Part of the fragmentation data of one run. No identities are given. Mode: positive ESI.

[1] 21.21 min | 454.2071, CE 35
mass=252.220;height=3
mass=270.247;height=5
mass=288.245;height=11
mass=314.178;height=3
mass=332.181;height=6
mass=410.145;height=100

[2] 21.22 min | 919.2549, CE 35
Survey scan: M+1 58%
mass=287.221;height=34
mass=309.080;height=35
mass=355.124;height=15
mass=421.513;height=14
mass=430.979;height=15
mass=449.064;height=21
mass=455.749;height=16
mass=502.887;height=12
mass=529.077;height=18
mass=541.041;height=12
mass=637.302;height=13
mass=648.148;height=11
mass=682.827;height=11
mass=712.574;height=25
mass=726.438;height=16
mass=732.466;height=23
mass=747.886;height=23
mass=755.278;height=51
mass=756.948;height=100
mass=798.272;height=13
mass=861.922;height=13
mass=874.294;height=12
mass=876.176;height=25
mass=889.010;height=49
mass=894.506;height=34
mass=899.156;height=34
mass=900.383;height=32
mass=901.249;height=27

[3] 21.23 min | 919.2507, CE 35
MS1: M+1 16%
mass=287.025;height=15
mass=501.074;height=18
mass=567.247;height=10
mass=569.265;height=10
mass=578.128;height=9
mass=586.583;height=12
mass=679.475;height=22
mass=698.427;height=13
mass=738.225;height=11
mass=739.141;height=19
mass=756.975;height=100
mass=770.057;height=12
mass=779.551;height=14
mass=810.327;height=25
mass=819.737;height=11
mass=829.992;height=17
mass=835.971;height=30
mass=838.055;height=10
mass=846.348;height=18
mass=856.079;height=20
mass=870.273;height=32
mass=876.247;height=36
mass=884.752;height=11
mass=886.393;height=12
mass=892.819;height=17
mass=900.252;height=31
mass=900.929;height=13
mass=901.559;height=14

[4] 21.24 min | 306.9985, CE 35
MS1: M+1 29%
mass=130.117;height=3
mass=261.131;height=3
mass=265.909;height=100
mass=269.780;height=3
mass=282.930;height=3
mass=289.144;height=4

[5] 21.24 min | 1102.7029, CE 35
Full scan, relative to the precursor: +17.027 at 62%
mass=339.261;height=6
mass=485.310;height=21
mass=486.305;height=20
mass=487.391;height=5
mass=504.275;height=5
mass=505.204;height=7
mass=536.251;height=4
mass=598.471;height=5
mass=607.385;height=10
mass=608.287;height=10
mass=632.316;height=7
mass=633.364;height=5
mass=647.283;height=30
mass=648.388;height=28
mass=665.326;height=100
mass=666.329;height=97
mass=835.390;height=6
mass=874.245;height=6
mass=875.355;height=4
mass=891.848;height=10
mass=892.575;height=14
mass=893.465;height=10
mass=970.535;height=4
mass=989.530;height=8
mass=1043.302;height=7
mass=1044.465;height=35
mass=1083.773;height=15
mass=1084.687;height=42

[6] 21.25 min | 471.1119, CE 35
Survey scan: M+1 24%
mass=219.195;height=10
mass=220.069;height=8
mass=251.043;height=10
mass=251.981;height=16
mass=341.090;height=11
mass=342.029;height=21
mass=348.140;height=30
mass=349.185;height=100
mass=380.115;height=22
mass=381.198;height=78
mass=396.083;height=3
mass=452.975;height=3
mass=462.358;height=4

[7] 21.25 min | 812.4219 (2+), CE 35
mass=308.178;height=2
mass=666.310;height=7
mass=667.066;height=9
mass=680.221;height=21
mass=681.016;height=46
mass=682.087;height=3
mass=722.776;height=4
mass=723.563;height=13
mass=729.059;height=2
mass=736.694;height=33
mass=737.526;height=100
mass=738.464;height=5
mass=789.108;height=23
mass=790.034;height=2
mass=794.168;height=12
mass=795.121;height=2
mass=802.719;height=10
mass=995.525;height=2
mass=996.417;height=3
mass=1065.513;height=2
mass=1066.529;height=5
mass=1067.453;height=5
mass=1164.544;height=5
mass=1165.561;height=11
mass=1166.579;height=13
mass=1167.605;height=4
mass=1222.644;height=4
mass=1223.645;height=7

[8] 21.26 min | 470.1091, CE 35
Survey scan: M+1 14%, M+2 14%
mass=219.062;height=12
mass=251.090;height=9
mass=340.897;height=13
mass=348.120;height=100
mass=380.088;height=39

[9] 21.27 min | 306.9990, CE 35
mass=191.194;height=14
mass=218.120;height=7
mass=222.768;height=6
mass=226.142;height=5
mass=233.108;height=8
mass=244.150;height=5
mass=247.215;height=6
mass=249.008;height=14
mass=251.072;height=14
mass=251.877;height=5
mass=252.980;height=5
mass=259.111;height=11
mass=260.977;height=20
mass=263.046;height=38
mass=264.081;height=10
mass=265.898;height=100
mass=270.706;height=8
mass=271.340;height=8
mass=276.766;height=12
mass=278.940;height=37
mass=280.084;height=28
mass=285.703;height=10
mass=289.183;height=56
mass=291.201;height=16
mass=292.140;height=12
mass=296.853;height=7
mass=297.740;height=23
mass=298.822;height=11

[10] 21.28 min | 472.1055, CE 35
mass=219.050;height=15
mass=221.077;height=5
mass=251.123;height=6
mass=253.227;height=5
mass=342.100;height=3
mass=342.997;height=14
mass=348.109;height=100
mass=349.174;height=11
mass=350.116;height=49
mass=380.061;height=18
mass=381.087;height=4
mass=382.154;height=26

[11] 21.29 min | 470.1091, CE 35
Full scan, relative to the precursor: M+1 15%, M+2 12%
mass=219.185;height=8
mass=251.083;height=5
mass=340.971;height=6
mass=348.090;height=100
mass=380.062;height=19

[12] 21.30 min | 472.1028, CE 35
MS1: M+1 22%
mass=219.179;height=14
mass=220.075;height=3
mass=221.188;height=5
mass=251.077;height=5
mass=253.137;height=6
mass=340.981;height=3
mass=341.927;height=4
mass=342.977;height=12
mass=348.065;height=100
mass=349.099;height=24
mass=350.056;height=50
mass=380.068;height=20
mass=381.222;height=17
mass=382.066;height=22

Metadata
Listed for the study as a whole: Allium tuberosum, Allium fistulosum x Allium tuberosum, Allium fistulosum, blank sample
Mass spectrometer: LTQ-FT (Thermo Fisher Scientific)
This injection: cultivar: Nakamidori; organism: Allium fistulosum x Allium tuberosum; tissue: leaf
Dataset: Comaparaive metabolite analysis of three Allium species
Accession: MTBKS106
